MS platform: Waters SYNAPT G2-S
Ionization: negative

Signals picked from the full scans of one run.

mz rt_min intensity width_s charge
377.145 3.62 7.3e3 5 1
383.171 3.62 4.7e3 4 1
387.203 3.63 2.0e4 4 -
245.093 3.63 1.5e4 4 -
239.128 3.63 5.8e3 4 -
210.077 3.63 4.9e3 4 1
216.124 3.65 3.0e4 5 -
277.129 3.65 1.3e4 5 1
116.035 3.65 8.4e3 5 -
417.120 3.70 3.5e5 5 1
835.247 3.70 8.9e4 5 1
857.229 3.70 1.3e4 5 1
439.102 3.70 5.3e3 5 1
289.166 3.73 6.9e3 5 -
187.007 3.73 4.7e3 33 1
204.067 3.75 7.5e5 5 1
160.076 3.75 2.6e5 5 1
431.123 3.75 5.1e4 4 1
130.066 3.75 1.9e4 5 1
103.055 3.75 1.9e4 5 1
132.082 3.75 1.4e4 5 1
652.163 3.75 1.0e4 4 1
117.070 3.75 9.1e3 5 1
355.104 3.75 7.2e3 4 -
447.094 3.76 2.8e4 5 1
389.219 3.76 1.9e4 4 1
295.130 3.78 3.1e4 4 1
644.176 3.78 8.6e3 4 1
379.213 3.78 5.0e3 4 -
203.002 3.80 2.5e4 18 1
865.219 3.80 4.7e3 4 1
417.120 3.82 8.3e5 6 1
175.025 3.82 6.5e3 7 1
113.024 3.82 4.9e3 7 1
835.247 3.83 3.3e5 5 1
857.229 3.83 2.6e4 6 1
1044.813 3.83 1.9e4 5 -
439.101 3.83 5.0e3 7 1
433.114 3.88 1.3e4 6 1
254.140 3.90 2.6e4 6 1
